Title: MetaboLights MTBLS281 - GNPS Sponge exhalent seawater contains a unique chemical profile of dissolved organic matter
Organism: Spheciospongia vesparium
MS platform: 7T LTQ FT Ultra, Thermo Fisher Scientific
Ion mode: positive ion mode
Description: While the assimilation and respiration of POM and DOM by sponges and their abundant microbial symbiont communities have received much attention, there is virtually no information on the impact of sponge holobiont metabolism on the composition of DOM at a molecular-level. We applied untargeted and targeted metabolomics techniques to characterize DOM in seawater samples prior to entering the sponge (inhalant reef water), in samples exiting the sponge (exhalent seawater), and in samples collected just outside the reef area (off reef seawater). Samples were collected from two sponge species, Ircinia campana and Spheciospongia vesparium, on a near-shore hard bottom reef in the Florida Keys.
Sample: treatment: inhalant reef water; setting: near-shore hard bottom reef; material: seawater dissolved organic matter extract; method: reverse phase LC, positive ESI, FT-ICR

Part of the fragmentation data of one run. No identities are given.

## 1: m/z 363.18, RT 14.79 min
strong (>30%): 345.079
medium (5-30%): 299.067 303.175 317.068 327.116 344.124
weak (<5%): 259.041 275.258 301.156 304.943 309.160 317.957 319.069 331.047 335.221 346.010 363.179

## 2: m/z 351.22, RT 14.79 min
strong (>30%): 333.018
medium (5-30%): 305.056 315.051 323.117 334.046
weak (<5%): 249.110 277.128 287.121 289.109 291.010 294.972 306.140 307.101

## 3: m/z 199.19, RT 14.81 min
strong (>30%): 180.978 199.191
medium (5-30%): 80.958 83.049 83.958 97.923 112.035 122.004 138.999 143.130 149.193 152.992 157.026 158.033 163.129 171.164 181.988 183.994

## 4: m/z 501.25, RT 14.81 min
strong (>30%): 483.123
medium (5-30%): 293.103 373.171 439.068 447.170 455.074 457.095 465.227 484.061
weak (<5%): 374.190 381.133 383.355 399.385 437.179 437.981 466.040 469.165 473.389

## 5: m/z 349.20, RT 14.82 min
strong (>30%): 331.116
medium (5-30%): 285.197 289.191 303.060 305.108 313.194 332.094
weak (<5%): 271.269 287.182 293.131 295.294 307.036 317.235 319.288 321.230 330.142

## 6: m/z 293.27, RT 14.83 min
strong (>30%): 219.151 220.142
medium (5-30%): 275.078
weak (<5%): 247.074 257.090 265.155

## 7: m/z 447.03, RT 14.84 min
strong (>30%): 429.008
medium (5-30%): 367.096 382.988 401.098 411.071 428.228
weak (<5%): 301.006 302.104 319.121 357.002 365.047 386.098 387.237 400.490 403.198 410.112 419.197 430.098

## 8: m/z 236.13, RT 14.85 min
strong (>30%): 190.023 192.072 218.089
medium (5-30%): 152.059 162.041 163.168 166.031 174.214 177.023 178.055 179.018 180.166 194.134 199.988 208.189 219.039 221.061
weak (<5%): 176.092

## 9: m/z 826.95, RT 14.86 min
strong (>30%): 783.327 790.555 808.268 809.220
medium (5-30%): 354.892 596.156 674.409 690.493 695.225 709.096 729.568 765.114 768.609 782.507 786.269 790.015 791.215 794.987

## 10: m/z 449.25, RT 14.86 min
strong (>30%): 431.090
medium (5-30%): 385.134 389.116 403.300 404.183 405.110 413.104 417.116 430.220 432.143
weak (<5%): 349.253 367.120 369.171 371.051 375.063 395.242 406.067 429.709

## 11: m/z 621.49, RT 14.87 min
strong (>30%): 603.085
medium (5-30%): 292.064 425.231 577.174 584.963 603.806 604.332
weak (<5%): 220.189 420.817 493.199 494.217 549.268 567.348 574.892 589.221 600.637 605.404 612.449

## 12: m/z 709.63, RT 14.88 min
strong (>30%): 673.177 691.217 692.218
medium (5-30%): 284.936 389.143 471.282 583.123 646.203 647.257 649.101 654.855 659.497 664.204 665.432 666.478 674.116 690.588 700.982

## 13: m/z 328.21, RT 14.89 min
strong (>30%): 283.090 310.154 310.965
medium (5-30%): 214.136 216.167 269.205 282.148 284.156 293.080 296.269 297.295 300.267
weak (<5%): 236.080 250.206 268.106 271.086 285.196 286.096

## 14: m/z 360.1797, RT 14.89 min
strong (>30%): 341.295 342.080
medium (5-30%): 296.874 300.206 301.148 314.071 315.157 316.082 316.991 318.957 324.135 332.178 332.796 342.950
weak (<5%): 256.179 299.079 318.325 325.130

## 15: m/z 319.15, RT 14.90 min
strong (>30%): 301.083
medium (5-30%): 245.024 255.144 259.036 261.058 273.072 283.118
weak (<5%): 191.218 207.042 217.124 219.021 275.111 277.130 291.085

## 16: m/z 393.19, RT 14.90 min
strong (>30%): 375.125
medium (5-30%): 329.116 333.089 347.113 347.839 349.120 357.097 376.006
weak (<5%): 238.769 251.245 265.060 266.246 304.254 305.039 331.304 358.046 361.182 365.235

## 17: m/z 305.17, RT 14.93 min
strong (>30%): 287.101
medium (5-30%): 231.128 245.081 246.994 259.130 261.139 263.235 269.146 286.309
weak (<5%): 189.225 203.190 207.159 227.164 241.144 243.123 273.137 277.074 287.979

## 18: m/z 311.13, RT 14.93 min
strong (>30%): 293.048
medium (5-30%): 146.899 165.009 251.073 265.045 267.227 274.961 278.842 283.112
weak (<5%): 157.085 187.015 231.205 239.046 247.214 255.083 266.090 267.901 294.110

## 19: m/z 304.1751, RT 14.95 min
strong (>30%): 286.134
medium (5-30%): 243.256 244.035 258.122 259.131 261.203 262.028 268.094 276.135 285.181 287.106 304.173
weak (<5%): 208.189 260.153 269.172 271.947 283.017 295.283

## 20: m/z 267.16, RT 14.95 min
strong (>30%): 249.096
medium (5-30%): 193.145 203.188 206.979 209.108 210.955 221.011 231.041 239.199
weak (<5%): 158.978 167.134 169.124 189.097 213.143 223.022 225.248 235.159 250.101

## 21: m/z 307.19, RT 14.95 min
strong (>30%): 289.044
medium (5-30%): 229.137 243.193 247.139 261.018 265.058 271.109 290.171
weak (<5%): 175.086 201.138 207.090 222.909 233.092 248.984 262.232 263.072 274.992 279.053

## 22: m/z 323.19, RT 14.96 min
strong (>30%): 305.093
medium (5-30%): 277.154 286.959 295.124
weak (<5%): 207.098 219.134 231.117 243.115 249.165 259.144 261.145 263.082 266.828 278.223 278.997 281.143 291.173 306.042

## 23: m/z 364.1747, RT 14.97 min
strong (>30%): 168.041 179.082 345.100 346.220
medium (5-30%): 133.075 161.019 186.042 317.086 318.086 319.241 327.217 328.259 329.044 347.084
weak (<5%): 140.055 304.318 321.255 332.278

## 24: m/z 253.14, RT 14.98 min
strong (>30%): 235.045
medium (5-30%): 178.984 193.152 197.111 207.083 217.196 221.060 225.069 234.124 236.034
weak (<5%): 137.004 173.023 181.152 185.172 189.078 194.994 209.056 211.042

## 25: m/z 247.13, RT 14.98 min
strong (>30%): 201.184 229.079
medium (5-30%): 162.952 187.018 203.121 205.116 211.113 219.046
weak (<5%): 148.936 161.047 172.978 177.221 183.100 185.154 191.209 202.119 215.049 230.064

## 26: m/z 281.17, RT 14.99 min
strong (>30%): 263.087
medium (5-30%): 217.201 220.963 235.075 236.134 237.119 239.052 245.131 253.118 264.129
weak (<5%): 185.080 211.042 219.107 222.100 225.187 227.150 249.079 262.220

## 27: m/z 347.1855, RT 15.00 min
strong (>30%): 329.086
medium (5-30%): 285.105 287.099 301.099 311.160
weak (<5%): 241.212 265.219 267.155 269.204 273.048 275.337 283.226 291.178 303.125 304.996 319.169 330.061

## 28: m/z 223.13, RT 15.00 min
strong (>30%): 164.997 205.040
medium (5-30%): 149.111 162.930 167.032 176.957 179.126 181.036 195.075 206.023
weak (<5%): 134.928 139.103 147.987 150.988 153.075 160.950 187.036 191.135

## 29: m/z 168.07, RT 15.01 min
strong (>30%): 125.939
medium (5-30%): 98.006 107.999 109.043 121.960 124.021 137.914 140.111 149.927 150.973
weak (<5%): 95.858 126.994

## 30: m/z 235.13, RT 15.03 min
strong (>30%): 217.102
medium (5-30%): 161.079 175.071 179.157 189.105 191.152 193.173 199.144 207.083
weak (<5%): 134.987 157.157 158.968 173.050 177.178 190.179 218.090

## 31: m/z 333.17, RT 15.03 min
strong (>30%): 315.042
medium (5-30%): 269.088 273.156 287.115 297.097 316.143
weak (<5%): 151.090 201.121 245.247 255.013 259.181 271.199 288.165 289.156 301.071 305.137

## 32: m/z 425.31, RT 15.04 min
strong (>30%): 407.092 408.103
medium (5-30%): 174.830 233.012 251.078 309.112 362.221 363.197 371.130 379.158 380.228 381.325 389.112 390.123
weak (<5%): 291.177 297.016 365.369 397.208

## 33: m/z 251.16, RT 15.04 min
strong (>30%): 233.073
medium (5-30%): 163.177 173.179 191.057 205.056 207.029 209.042 215.160 223.035
weak (<5%): 125.030 165.181 177.021 181.135 187.106 193.131 195.113 219.094

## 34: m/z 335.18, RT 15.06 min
strong (>30%): 317.091
medium (5-30%): 271.144 275.277 281.279 289.093 299.249
weak (<5%): 211.035 215.151 225.126 227.124 257.209 273.185 290.135 291.168 293.285 307.022 316.242 317.954

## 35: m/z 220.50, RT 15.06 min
strong (>30%): 202.009 203.014 204.091
medium (5-30%): 125.945 148.107 161.075 163.048 165.057 174.028 175.035 176.024 177.055 177.999 178.990 188.045 192.004 192.953 205.092

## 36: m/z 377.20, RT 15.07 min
strong (>30%): 359.101
medium (5-30%): 313.153 317.078 331.063 332.093 341.031 349.091 358.248 360.108
weak (<5%): 219.003 249.265 289.137 301.100 330.148 333.296 335.170 336.113 340.044

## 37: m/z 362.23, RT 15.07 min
strong (>30%): 344.120
medium (5-30%): 171.123 183.054 211.080 217.179 239.069 267.110 281.213 298.317 299.196 302.182 308.308 316.046 317.068 318.078 319.109 326.168 345.050

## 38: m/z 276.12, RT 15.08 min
strong (>30%): 257.991
medium (5-30%): 168.082 203.992 213.228 216.064 230.194 231.181 232.105 233.193 234.166 248.070 258.969 276.116
weak (<5%): 185.917 203.178 213.947 218.189 229.087

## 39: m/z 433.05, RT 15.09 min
strong (>30%): 243.183 370.925 397.046 414.253 415.153
medium (5-30%): 130.988 183.154 197.116 244.109 269.073 369.178 373.142 386.298 387.160 388.309 389.300 396.117 405.223

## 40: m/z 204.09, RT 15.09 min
strong (>30%): 125.962 167.910 186.012
medium (5-30%): 138.080
weak (<5%): 143.958 158.029 161.937 176.098

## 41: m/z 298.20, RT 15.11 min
strong (>30%): 252.172 270.170 280.067
medium (5-30%): 139.131 142.011 238.044 271.150 281.077
weak (<5%): 160.151 181.134 212.061 239.213 253.149 255.100 262.188 263.005 266.235 283.129

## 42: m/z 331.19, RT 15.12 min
strong (>30%): 313.132
medium (5-30%): 231.096 243.105 267.203 269.125 271.154 285.135 287.179 295.133
weak (<5%): 187.097 217.217 225.256 257.106 273.228 289.176 301.255 303.271 314.105

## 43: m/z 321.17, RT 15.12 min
strong (>30%): 303.118
medium (5-30%): 256.951 261.014 275.099 277.088 285.046 293.108
weak (<5%): 219.078 233.090 239.178 243.033 247.082 263.131 265.118 276.075 278.987 302.146 304.214

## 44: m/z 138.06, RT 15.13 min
strong (>30%): 95.909 96.863 110.031 120.016
medium (5-30%): 69.008 93.098
weak (<5%): 66.075 107.880

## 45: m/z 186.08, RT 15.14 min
strong (>30%): 125.936 167.951
medium (5-30%): 127.033 138.117 139.918 141.879 144.057
weak (<5%): 59.948 87.974 97.975 114.016 123.979 155.864 157.086 158.019 168.979 171.023

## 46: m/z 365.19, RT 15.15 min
strong (>30%): 347.090
medium (5-30%): 301.143 305.156 319.070 320.013 329.102 346.171 348.042
weak (<5%): 191.108 202.954 217.252 273.268 311.239 317.057 321.383 322.142 333.044 337.207

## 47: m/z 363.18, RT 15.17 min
strong (>30%): 345.036
medium (5-30%): 299.011 303.125 317.127 319.092 327.064 344.194 346.004
weak (<5%): 274.974 281.196 289.024 301.167 317.984 331.110

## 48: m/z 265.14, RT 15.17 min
strong (>30%): 247.050
medium (5-30%): 191.153 201.196 205.098 219.105 223.004 229.233 237.166
weak (<5%): 135.023 173.120 177.229 203.035 207.132 208.205 208.992 220.176 221.076 248.096

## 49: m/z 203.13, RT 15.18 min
strong (>30%): 185.011
medium (5-30%): 144.968 147.121 157.034 159.186 160.999 175.099
weak (<5%): 98.938 118.884 124.916 131.069 132.980 144.021 162.064 176.149

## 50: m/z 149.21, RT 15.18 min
strong (>30%): 92.959 106.917 120.876 130.912 132.067 133.177
medium (5-30%): 56.897 104.951 108.000 109.031
weak (<5%): 55.000

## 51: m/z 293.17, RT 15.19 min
strong (>30%): 219.199 275.119
medium (5-30%): 220.127 232.989 247.094 249.214 257.181 265.156
weak (<5%): 211.154 215.184 229.262 231.152 235.226 237.088 251.208 261.081 263.174 276.020

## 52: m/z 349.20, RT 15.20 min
strong (>30%): 331.058
medium (5-30%): 220.908 285.221 286.943 289.115 303.131 313.017 321.143
weak (<5%): 217.037 241.214 249.132 257.174 269.189 271.019 291.312 295.013 307.049 332.189

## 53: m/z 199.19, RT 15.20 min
strong (>30%): 181.004
medium (5-30%): 68.953 70.078 82.105 83.948 97.016 98.111 108.064 122.108 139.130 143.165 153.011 155.048 157.067 157.901 163.129 171.105
weak (<5%): 129.122

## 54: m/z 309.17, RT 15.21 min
strong (>30%): 291.050
medium (5-30%): 249.013 262.979 265.125 273.123 281.111 290.236 292.072
weak (<5%): 181.125 215.022 223.158 231.146 235.056 245.100 247.019 264.140 274.035 277.142

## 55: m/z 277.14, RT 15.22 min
strong (>30%): 259.065
medium (5-30%): 137.966 213.085 217.143 231.064 233.132 235.026 241.122 249.075
weak (<5%): 140.039 159.026 189.055 203.089 215.103 219.099 221.199 231.990 245.095

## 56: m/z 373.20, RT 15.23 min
strong (>30%): 355.092
medium (5-30%): 229.162 309.286 313.210 327.248 328.250 329.220 337.167 354.076 356.121
weak (<5%): 227.276 243.111 272.976 285.225 299.095 310.138 319.206 344.892

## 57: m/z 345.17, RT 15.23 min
strong (>30%): 327.098
medium (5-30%): 281.216 283.209 285.279 299.175 309.185 317.089 327.884
weak (<5%): 243.220 245.039 257.259 267.148 287.278 300.150 301.241 303.176 313.134

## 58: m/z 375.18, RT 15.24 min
strong (>30%): 357.011
medium (5-30%): 285.242 311.094 315.102 317.039 328.239 329.070 330.150 331.181 339.175 356.088 357.831
weak (<5%): 274.878 297.189 312.184 313.020 343.124 347.133

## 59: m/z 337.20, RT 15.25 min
strong (>30%): 235.098 319.061
medium (5-30%): 207.149 276.964 291.109 301.110 305.104
weak (<5%): 151.045 249.215 259.110 273.044 274.942 281.227 287.102 292.030 293.315 309.290 320.178

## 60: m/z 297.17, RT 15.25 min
strong (>30%): 279.114
medium (5-30%): 209.133 233.103 237.025 251.055 255.011 261.087 269.135 280.047
weak (<5%): 191.011 198.952 235.115 239.012 252.046 253.156 254.016 265.068 278.042
